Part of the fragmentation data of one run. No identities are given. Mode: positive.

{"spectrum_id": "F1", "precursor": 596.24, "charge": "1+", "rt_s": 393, "x": [255.1014,312.1346,256.1049,311.1276,283.0964,269.1170,313.1394,283.1323,227.1065,284.1002,270.1205,295.0963,279.1012,284.1363,251.1067,253.1223,299.1264,298.1185,223.1115,314.1439,241.1220,228.1100,297.1119,281.1172,280.1053,285.1035,267.1017,282.1226], "ab": [1.00,0.43,0.27,0.26,0.22,0.21,0.20,0.16,0.14,0.13,0.09,0.07,0.06,0.05,0.05,0.04,0.04,0.04,0.04,0.03,0.03,0.03,0.03,0.03,0.02,0.02,0.02,0.02]}

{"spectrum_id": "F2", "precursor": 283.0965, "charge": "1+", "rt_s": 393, "x": [255.1015,240.0779,283.0966,256.1047,69.0698,241.0815,83.0860,95.0859,223.1111,97.1013,57.0699], "ab": [1.00,0.28,0.28,0.12,0.04,0.03,0.03,0.02,0.02,0.02,0.02]}

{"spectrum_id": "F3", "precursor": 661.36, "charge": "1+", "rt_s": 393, "x": [342.1763,341.1730,343.1791,642.3491,661.3618,643.3513], "ab": [1.00,0.87,0.20,0.08,0.05,0.03]}

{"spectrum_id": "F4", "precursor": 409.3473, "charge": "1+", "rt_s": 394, "x": [203.1794,177.1637,95.0859,205.1587,149.1325,121.1013,107.0858,163.1480,175.1482,109.1015,189.1638,81.0704,133.1012,147.1169,135.1169,187.1481,119.0857,161.1326,93.0702,105.0701,123.1171,145.1013,69.0705,201.1638,191.1796,159.1168,83.0861,204.1827], "ab": [1.00,0.93,0.73,0.71,0.67,0.62,0.53,0.45,0.45,0.42,0.33,0.30,0.30,0.29,0.29,0.28,0.24,0.23,0.21,0.18,0.16,0.16,0.15,0.14,0.13,0.12,0.10,0.09]}

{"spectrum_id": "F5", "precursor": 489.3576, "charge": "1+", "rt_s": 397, "x": [123.1169,95.0859,109.1014,137.1324,81.0703,83.0496,261.1848,121.1012,163.1479,205.1951,125.0598,135.1168,219.1379,111.1170,69.0704,149.1324,107.0858,425.3416,181.1223,177.1635,247.1689,205.1220,139.0754,219.2101,233.1899,83.0860,133.1012,151.1480], "ab": [1.00,0.81,0.74,0.49,0.48,0.32,0.30,0.29,0.27,0.27,0.27,0.27,0.26,0.25,0.22,0.22,0.22,0.19,0.18,0.18,0.14,0.14,0.13,0.13,0.13,0.12,0.12,0.12]}

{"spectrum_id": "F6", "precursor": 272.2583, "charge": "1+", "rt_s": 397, "x": [69.0704,83.0860,97.1015,57.0705,55.0549,71.0861,95.0858,81.0703,111.1171,100.0760,93.0702,107.0857,135.1168,121.1013,109.1014,114.0915,111.0806,85.1016,67.0549,97.0651,149.1324,86.0604,125.0961,72.0450,123.1165,128.1069,254.2475,79.0545], "ab": [1.00,0.88,0.69,0.58,0.35,0.32,0.27,0.25,0.20,0.18,0.18,0.18,0.17,0.16,0.16,0.14,0.14,0.14,0.13,0.13,0.11,0.10,0.08,0.07,0.07,0.06,0.06,0.05]}

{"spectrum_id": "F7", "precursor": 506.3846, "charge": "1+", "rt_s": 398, "x": [123.1169,95.0858,109.1014,81.0704,137.1325,205.1951,279.1950,261.1849,471.3473,163.1477,219.1376,289.1797,219.2109,121.1015,125.0596,425.3428,149.1323,111.1170,135.1170,177.1632,443.3505,453.3366,181.1215,69.0705,83.0496,107.0858,247.1693,165.0911], "ab": [1.00,0.71,0.62,0.46,0.42,0.41,0.36,0.34,0.31,0.30,0.29,0.25,0.24,0.24,0.23,0.23,0.22,0.21,0.21,0.20,0.20,0.19,0.19,0.18,0.16,0.16,0.16,0.15]}

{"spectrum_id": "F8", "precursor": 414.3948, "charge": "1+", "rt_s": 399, "x": [60.0451,144.1383,296.2948,314.3055,95.0860,57.0706,284.2945,81.0704,83.0860,172.1697,69.0705,278.2845,71.0861,56.0501,109.1015,268.2645,266.2839,97.1017,74.0607,67.0548,121.1013,85.1017,107.0859,158.1540,93.0702,297.2980,286.2739,105.0341], "ab": [1.00,0.28,0.21,0.11,0.08,0.06,0.06,0.05,0.05,0.05,0.05,0.05,0.05,0.04,0.04,0.04,0.04,0.04,0.04,0.04,0.03,0.03,0.03,0.03,0.03,0.02,0.02,0.02]}

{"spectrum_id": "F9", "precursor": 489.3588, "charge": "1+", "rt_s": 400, "x": [123.1172,95.0861,109.1017,137.1328,81.0707,83.0498,121.1015,163.1487,111.1175,149.1327,205.1956,107.0860,261.1851,219.1380,135.1169,125.0599,177.1636,69.0706,181.1230,205.1228,233.1901,219.2107,279.1957,425.3387,83.0860,243.1743,151.1486,163.1112], "ab": [1.00,0.74,0.67,0.35,0.35,0.34,0.29,0.27,0.25,0.24,0.23,0.22,0.21,0.21,0.19,0.19,0.19,0.18,0.16,0.14,0.14,0.14,0.13,0.13,0.13,0.12,0.12,0.11]}

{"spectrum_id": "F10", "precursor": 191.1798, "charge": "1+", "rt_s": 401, "x": [191.1798,121.1016,95.0861,135.1171,109.1017,107.0861,69.0706,93.0705,149.1328,83.0862,81.0706,97.1017,55.0551,123.1172,136.1205,122.1050,96.0895,67.0550,79.0549,57.0707,163.1483,111.1172,110.1049,147.1169,91.0546,108.0893,134.1049,119.0860], "ab": [1.00,0.82,0.71,0.71,0.38,0.38,0.25,0.22,0.21,0.16,0.12,0.11,0.08,0.06,0.05,0.04,0.04,0.04,0.04,0.03,0.03,0.03,0.02,0.02,0.02,0.02,0.02,0.02]}

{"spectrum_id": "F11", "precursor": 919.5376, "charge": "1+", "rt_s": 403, "x": [269.1539,261.1488,227.1071,199.1122,301.1803,185.0962,311.2012,283.1697,115.0758,173.0964,241.1228,259.1331,213.1276,159.0807,227.1426,241.1589,270.1577,225.1277,251.1434,267.1383,201.1278,213.0920,187.1119,211.1122,231.1018,239.1434,157.1222,245.1172], "ab": [1.00,0.55,0.24,0.22,0.19,0.18,0.18,0.16,0.16,0.15,0.14,0.14,0.12,0.12,0.12,0.11,0.11,0.10,0.09,0.09,0.08,0.08,0.08,0.08,0.07,0.06,0.06,0.06]}

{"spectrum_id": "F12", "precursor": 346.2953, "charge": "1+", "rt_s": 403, "x": [90.0554,72.0450,95.0859,81.0704,69.0705,83.0860,67.0548,57.0706,109.1014,97.1016,55.0550,71.0861,60.0451,93.0703,121.1013,74.0606,79.0547,328.2849,107.0859,85.1017,86.0604,71.0498,57.0342,135.1167,97.0651,88.0396,83.0496,123.1170], "ab": [1.00,0.94,0.32,0.28,0.25,0.23,0.20,0.20,0.17,0.16,0.14,0.13,0.13,0.10,0.09,0.08,0.08,0.07,0.07,0.07,0.06,0.06,0.06,0.06,0.05,0.05,0.05,0.04]}

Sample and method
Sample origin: Euphorbiaceae
Acquired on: Q-Exactive Plus
Preparation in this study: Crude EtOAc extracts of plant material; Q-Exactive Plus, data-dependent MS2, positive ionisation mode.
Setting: New Caledonia
Method: Q-Exactive Plus, ddMS2, positive mode
Material: plant crude extract
Extract: ethyl acetate
Study: New Caledonian Euphorbiaceae part1
Tags: euphorbiaceae, new-caledonia
